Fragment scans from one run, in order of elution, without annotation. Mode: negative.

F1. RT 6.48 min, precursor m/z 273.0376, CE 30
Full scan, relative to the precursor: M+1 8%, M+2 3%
++++ (70-100%): 241.0108
+++ (30-70%): 110.9847; 116.9289; 78.9584
+ (0-10%): 188.9345; 167.0412; 172.9566

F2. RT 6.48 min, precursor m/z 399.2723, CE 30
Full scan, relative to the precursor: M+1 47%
++++ (70-100%): 137.0726
+++ (30-70%): 243.1771; 381.2637; 154.0963; 328.3205
++ (10-30%): 61.9923; 59.0159

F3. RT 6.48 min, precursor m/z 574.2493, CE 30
++++ (70-100%): 530.3007
+++ (30-70%): 544.2530; 530.2377; 486.2670
++ (10-30%): 113.0320
+ (0-10%): 252.1431

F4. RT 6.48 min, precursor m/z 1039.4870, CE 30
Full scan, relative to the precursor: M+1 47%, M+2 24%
++++ (70-100%): 1039.5044
+ (0-10%): 1039.5890

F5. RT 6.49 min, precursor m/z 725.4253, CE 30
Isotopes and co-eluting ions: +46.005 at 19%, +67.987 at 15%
++++ (70-100%): 725.4313
++ (10-30%): 698.4183
+ (0-10%): 654.3917; 681.4005; 681.3746; 654.4258; 632.5424; 141.0181; 707.8959; 681.4127; 145.0575

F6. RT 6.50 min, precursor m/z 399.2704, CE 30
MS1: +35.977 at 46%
++++ (70-100%): 381.2549
+++ (30-70%): 137.0733; 243.1790
++ (10-30%): 59.0143; 61.9876; 172.1046; 61.9910; 281.1613; 131.0840
+ (0-10%): 141.0608; 234.9256; 175.0067; 41.9984; 70.0294

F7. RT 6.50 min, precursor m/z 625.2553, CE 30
++++ (70-100%): 625.2573
++ (10-30%): 581.2303
+ (0-10%): 581.1959

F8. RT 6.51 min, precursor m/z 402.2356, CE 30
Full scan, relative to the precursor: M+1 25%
++++ (70-100%): 358.2158; 194.0007
+++ (30-70%): 61.9885
++ (10-30%): 145.0960

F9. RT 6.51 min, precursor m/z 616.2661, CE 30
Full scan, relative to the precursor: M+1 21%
++++ (70-100%): 616.2704
++ (10-30%): 572.2413
+ (0-10%): 554.2101; 343.1614

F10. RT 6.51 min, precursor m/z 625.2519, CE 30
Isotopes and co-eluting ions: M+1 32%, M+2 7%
++++ (70-100%): 581.2177
+++ (30-70%): 581.2367
++ (10-30%): 524.2178
+ (0-10%): 543.0103; 157.0580

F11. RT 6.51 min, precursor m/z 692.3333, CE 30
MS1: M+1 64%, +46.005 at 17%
++++ (70-100%): 692.3353
+ (0-10%): 692.4014

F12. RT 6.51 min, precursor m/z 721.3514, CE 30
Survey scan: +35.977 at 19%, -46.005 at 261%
++++ (70-100%): 721.3298
+++ (30-70%): 721.3890; 721.3737

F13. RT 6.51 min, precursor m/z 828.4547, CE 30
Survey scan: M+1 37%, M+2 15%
++++ (70-100%): 828.4546
+ (0-10%): 784.4164

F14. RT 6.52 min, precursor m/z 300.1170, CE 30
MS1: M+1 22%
++++ (70-100%): 130.0533; 172.0758
+++ (30-70%): 154.0599; 113.0337; 78.9591

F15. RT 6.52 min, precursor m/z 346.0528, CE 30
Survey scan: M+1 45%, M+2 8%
++++ (70-100%): 211.0025
+++ (30-70%): 134.0513
++ (10-30%): 78.9599

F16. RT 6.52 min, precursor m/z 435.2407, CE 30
++++ (70-100%): 381.2498; 127.0512
+++ (30-70%): 381.2635
++ (10-30%): 61.9907; 116.0743

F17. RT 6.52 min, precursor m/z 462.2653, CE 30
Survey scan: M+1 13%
++++ (70-100%): 61.9907
+++ (30-70%): 380.8732
+ (0-10%): 59.0138

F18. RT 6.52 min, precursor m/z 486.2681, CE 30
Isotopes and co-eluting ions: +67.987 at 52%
++++ (70-100%): 486.2661; 468.2727
+++ (30-70%): 468.1877
++ (10-30%): 173.1045; 284.1329

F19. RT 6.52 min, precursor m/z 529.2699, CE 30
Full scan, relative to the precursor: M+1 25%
++++ (70-100%): 529.2759
+++ (30-70%): 397.2203
++ (10-30%): 511.2600; 512.2380
+ (0-10%): 512.2654; 355.1508

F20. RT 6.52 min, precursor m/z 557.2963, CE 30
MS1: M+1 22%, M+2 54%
++++ (70-100%): 513.2499

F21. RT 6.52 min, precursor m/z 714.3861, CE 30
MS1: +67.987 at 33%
++++ (70-100%): 714.3917
++ (10-30%): 670.4027; 696.3544

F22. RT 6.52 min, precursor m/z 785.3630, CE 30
++++ (70-100%): 785.3715
+ (0-10%): 767.3372; 670.3524

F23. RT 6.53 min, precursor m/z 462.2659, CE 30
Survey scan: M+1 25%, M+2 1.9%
++++ (70-100%): 61.9883
+ (0-10%): 223.1047

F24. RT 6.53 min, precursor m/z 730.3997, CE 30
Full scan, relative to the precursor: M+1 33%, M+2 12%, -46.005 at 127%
++++ (70-100%): 730.3959
++ (10-30%): 721.3531; 686.3827; 721.3891; 712.4017; 634.8206; 712.4166; 667.3450
+ (0-10%): 712.9730; 686.2460; 686.3232; 423.1542; 141.0191; 686.4170; 712.3137; 612.8124; 145.0105; 486.2548

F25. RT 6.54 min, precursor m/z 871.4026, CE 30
++++ (70-100%): 871.4052
++ (10-30%): 853.3810
+ (0-10%): 827.4690; 808.9845

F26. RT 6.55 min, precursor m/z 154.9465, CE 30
++++ (70-100%): 59.0142
+ (0-10%): 136.9375; 76.9702

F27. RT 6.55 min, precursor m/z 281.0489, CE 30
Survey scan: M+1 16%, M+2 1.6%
++++ (70-100%): 72.9939
+++ (30-70%): 105.0174
++ (10-30%): 59.0145; 73.0292
+ (0-10%): 161.0069; 100.9707; 71.0128

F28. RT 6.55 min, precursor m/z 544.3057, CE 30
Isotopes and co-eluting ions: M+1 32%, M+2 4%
++++ (70-100%): 544.3074
+++ (30-70%): 514.2969
++ (10-30%): 526.3021
+ (0-10%): 527.2610; 500.2830; 497.2431; 500.2583; 368.1952; 229.1309; 497.2822; 72.9924

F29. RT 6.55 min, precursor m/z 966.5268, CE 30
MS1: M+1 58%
++++ (70-100%): 966.5317
+ (0-10%): 966.4341

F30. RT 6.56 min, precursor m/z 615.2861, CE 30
++++ (70-100%): 615.2897
+++ (30-70%): 571.3056
++ (10-30%): 571.3394; 597.3100; 571.2704; 597.2461; 597.2804; 585.3363
+ (0-10%): 386.2255; 128.0373; 130.0855

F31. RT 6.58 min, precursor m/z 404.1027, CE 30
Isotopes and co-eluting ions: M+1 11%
++++ (70-100%): 61.9893
+ (0-10%): 145.0980; 59.0143

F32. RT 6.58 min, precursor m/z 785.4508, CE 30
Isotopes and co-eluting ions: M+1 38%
++++ (70-100%): 785.4506
+ (0-10%): 755.4150

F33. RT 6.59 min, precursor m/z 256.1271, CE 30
++++ (70-100%): 84.0437

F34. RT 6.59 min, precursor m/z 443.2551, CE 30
++++ (70-100%): 443.2564
++ (10-30%): 242.1001; 186.1253; 328.2459; 144.0807
+ (0-10%): 145.0960; 383.1126

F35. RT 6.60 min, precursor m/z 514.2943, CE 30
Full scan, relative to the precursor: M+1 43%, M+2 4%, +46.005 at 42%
++++ (70-100%): 514.2998
+ (0-10%): 239.1545; 257.1605; 216.1317; 273.1474; 145.0970; 454.0942; 61.9884; 399.2554; 359.1992; 127.0536; 173.1073; 497.2791; 399.2302; 314.1764; 132.0350

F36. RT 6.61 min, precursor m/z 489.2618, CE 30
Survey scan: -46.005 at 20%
++++ (70-100%): 489.2601; 459.2515
++ (10-30%): 471.2566
+ (0-10%): 441.2451; 429.2426; 429.2238; 160.0724; 217.0923; 190.0863; 459.2882; 145.0985; 130.0625; 216.1432; 441.2726; 315.1931; 271.2145

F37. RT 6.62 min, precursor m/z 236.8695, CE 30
++++ (70-100%): 218.8632
+++ (30-70%): 158.9581; 176.9653; 61.9891; 144.9027; 116.9277
++ (10-30%): 158.8942; 158.9664; 114.9718; 134.9641
+ (0-10%): 114.9655; 100.9355

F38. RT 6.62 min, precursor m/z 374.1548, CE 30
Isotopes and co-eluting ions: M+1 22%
++++ (70-100%): 241.1161
+++ (30-70%): 197.1268
++ (10-30%): 241.1228; 59.0133; 128.0387; 112.0401; 224.0604; 207.0387; 294.1460
+ (0-10%): 116.9286

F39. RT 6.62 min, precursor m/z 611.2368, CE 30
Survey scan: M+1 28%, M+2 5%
++++ (70-100%): 611.2429
++ (10-30%): 581.2120
+ (0-10%): 265.1580; 609.2841

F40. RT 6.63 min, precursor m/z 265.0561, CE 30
++++ (70-100%): 96.9581
++ (10-30%): 96.9655
+ (0-10%): 79.9656

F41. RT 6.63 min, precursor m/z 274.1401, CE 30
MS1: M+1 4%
++++ (70-100%): 158.1282; 145.0989
+++ (30-70%): 127.0514; 128.0345
++ (10-30%): 145.0599; 131.0864
+ (0-10%): 61.9880

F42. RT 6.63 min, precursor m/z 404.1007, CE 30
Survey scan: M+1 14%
++++ (70-100%): 61.9885

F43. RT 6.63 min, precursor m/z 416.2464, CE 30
++++ (70-100%): 372.2253
+++ (30-70%): 386.2003; 145.0963
++ (10-30%): 372.2417; 138.0573; 129.0658

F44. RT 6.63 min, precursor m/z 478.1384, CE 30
++++ (70-100%): 61.9888

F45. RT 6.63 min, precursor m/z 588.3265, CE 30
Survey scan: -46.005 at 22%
++++ (70-100%): 588.3292
+++ (30-70%): 544.3056
++ (10-30%): 544.2393; 500.2862; 500.2733
+ (0-10%): 441.2081

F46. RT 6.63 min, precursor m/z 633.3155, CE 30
++++ (70-100%): 633.3085
+++ (30-70%): 633.3326
+ (0-10%): 633.2022

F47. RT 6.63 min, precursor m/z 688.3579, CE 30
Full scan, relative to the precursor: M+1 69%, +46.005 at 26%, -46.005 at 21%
++++ (70-100%): 688.3594
++ (10-30%): 670.3118; 670.3560
+ (0-10%): 346.1867; 59.0155

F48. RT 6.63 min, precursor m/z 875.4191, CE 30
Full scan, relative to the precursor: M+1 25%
++++ (70-100%): 875.4262
+ (0-10%): 141.0194

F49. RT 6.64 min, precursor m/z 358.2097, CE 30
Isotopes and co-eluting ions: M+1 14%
++++ (70-100%): 244.1656
+++ (30-70%): 145.0946

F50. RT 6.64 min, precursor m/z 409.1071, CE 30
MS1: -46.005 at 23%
++++ (70-100%): 208.0284; 268.0188
+++ (30-70%): 238.0216

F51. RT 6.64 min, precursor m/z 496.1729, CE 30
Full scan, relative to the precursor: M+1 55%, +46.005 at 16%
++++ (70-100%): 154.0620

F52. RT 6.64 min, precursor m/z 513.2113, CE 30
++++ (70-100%): 253.0854; 395.0703
+++ (30-70%): 469.2777; 226.0109; 186.0415; 208.0193; 186.0580; 213.0874
++ (10-30%): 216.1382; 199.1112
+ (0-10%): 61.9902; 128.0451; 245.1208; 136.0415

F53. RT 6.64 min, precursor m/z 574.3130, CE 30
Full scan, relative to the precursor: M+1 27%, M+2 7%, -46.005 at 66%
++++ (70-100%): 530.2829

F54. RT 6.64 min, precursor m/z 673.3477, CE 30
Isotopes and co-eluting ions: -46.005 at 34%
++++ (70-100%): 673.3382
+++ (30-70%): 655.3648
++ (10-30%): 128.0316
+ (0-10%): 655.3207; 599.3546; 59.0160

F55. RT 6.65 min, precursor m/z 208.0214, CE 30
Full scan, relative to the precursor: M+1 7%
++++ (70-100%): 61.9894

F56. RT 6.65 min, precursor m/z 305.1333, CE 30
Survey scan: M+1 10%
++++ (70-100%): 128.0362; 102.0547
+++ (30-70%): 231.0993; 126.0175; 59.0141; 114.0198; 186.0372; 187.1047; 215.0658
++ (10-30%): 146.0467; 99.0440; 171.0731; 230.0924; 213.0867; 142.0531; 112.0435; 143.1177; 168.0288

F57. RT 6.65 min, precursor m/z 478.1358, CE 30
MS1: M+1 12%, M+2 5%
++++ (70-100%): 61.9886

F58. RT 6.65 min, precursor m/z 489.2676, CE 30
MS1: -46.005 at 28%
++++ (70-100%): 459.2590
+++ (30-70%): 459.2395
++ (10-30%): 471.2501; 315.1971; 471.2200; 441.2443; 145.0580
+ (0-10%): 459.2795; 415.2064; 160.0740

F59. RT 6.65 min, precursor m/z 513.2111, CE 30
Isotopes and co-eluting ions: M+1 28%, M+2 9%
++++ (70-100%): 395.0664; 469.2770
+++ (30-70%): 208.0222; 451.2952; 186.0382; 454.1451
++ (10-30%): 114.0565; 439.3156; 226.0201
+ (0-10%): 186.1224

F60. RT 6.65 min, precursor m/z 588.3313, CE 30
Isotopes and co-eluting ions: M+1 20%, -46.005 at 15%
++++ (70-100%): 588.3332; 544.2994
+++ (30-70%): 544.2332; 500.2910
++ (10-30%): 415.1850; 500.2661
+ (0-10%): 544.2718; 544.3255

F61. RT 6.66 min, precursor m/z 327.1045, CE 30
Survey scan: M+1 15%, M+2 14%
++++ (70-100%): 208.0229
+++ (30-70%): 180.0192
++ (10-30%): 186.0258; 265.1390; 178.0084; 224.0402
+ (0-10%): 265.1555; 114.0190; 99.0442; 136.0038; 268.0253; 61.9872; 59.0133

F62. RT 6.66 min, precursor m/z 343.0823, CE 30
++++ (70-100%): 96.9698; 89.0246; 145.0927
+++ (30-70%): 78.9573; 59.0165

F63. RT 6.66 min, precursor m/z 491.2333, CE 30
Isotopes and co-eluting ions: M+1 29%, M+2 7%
++++ (70-100%): 186.0402
++ (10-30%): 231.0979
+ (0-10%): 461.2166; 143.0319; 59.0154; 128.0362; 187.1093; 327.1053; 126.0152; 114.0175; 414.9797; 193.0188

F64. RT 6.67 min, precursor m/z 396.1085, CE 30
++++ (70-100%): 113.0224
++ (10-30%): 59.0101

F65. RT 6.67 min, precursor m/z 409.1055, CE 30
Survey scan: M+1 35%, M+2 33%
++++ (70-100%): 141.0168

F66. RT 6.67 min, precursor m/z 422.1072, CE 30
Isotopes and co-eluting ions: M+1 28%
++++ (70-100%): 386.2451

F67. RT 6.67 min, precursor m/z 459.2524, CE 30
++++ (70-100%): 415.2394; 429.2504
+++ (30-70%): 145.0970; 399.2655; 128.0323; 138.0629
++ (10-30%): 116.9233; 257.1935

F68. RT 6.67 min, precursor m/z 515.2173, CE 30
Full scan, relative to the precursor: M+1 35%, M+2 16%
++++ (70-100%): 113.0338
+++ (30-70%): 498.1749; 126.0190; 269.0580
++ (10-30%): 128.0387; 369.1573; 194.0976

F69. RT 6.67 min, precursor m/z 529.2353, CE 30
++++ (70-100%): 529.2300
++ (10-30%): 255.1182
+ (0-10%): 145.0590

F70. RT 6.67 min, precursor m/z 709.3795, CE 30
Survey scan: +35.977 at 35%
++++ (70-100%): 679.3837
+++ (30-70%): 437.2653
++ (10-30%): 141.0105

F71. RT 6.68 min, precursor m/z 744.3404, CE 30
++++ (70-100%): 700.3341; 744.3460

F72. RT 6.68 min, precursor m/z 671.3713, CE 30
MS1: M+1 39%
++++ (70-100%): 671.3698; 627.3469
+++ (30-70%): 583.3204
++ (10-30%): 627.3658; 583.2980
+ (0-10%): 653.3495; 265.1483; 437.2096; 653.3646

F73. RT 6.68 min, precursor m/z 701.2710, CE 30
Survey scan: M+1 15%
++++ (70-100%): 220.0823
+++ (30-70%): 405.1465; 131.0468; 394.1270
++ (10-30%): 119.0341; 657.3730
+ (0-10%): 160.0621; 581.1455; 131.0381; 113.0345

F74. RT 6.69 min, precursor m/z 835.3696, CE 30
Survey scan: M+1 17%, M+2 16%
++++ (70-100%): 265.1474

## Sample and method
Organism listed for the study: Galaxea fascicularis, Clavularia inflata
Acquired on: ABI Sciex 6600 TripleTOF
Preparation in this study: Frozen holobiont ground, extracted with methanol/acetonitrile/water (2:2:1), dried, reconstituted in acetonitrile/water; HILIC (BEH Amide) LC-MS/MS on TripleTOF 6600, IDA, positive and negative modes.
Material: whole coral holobiont
Treatment: heat stress (33 °C)
Time: 72 h
Method: HILIC, negative mode
Project: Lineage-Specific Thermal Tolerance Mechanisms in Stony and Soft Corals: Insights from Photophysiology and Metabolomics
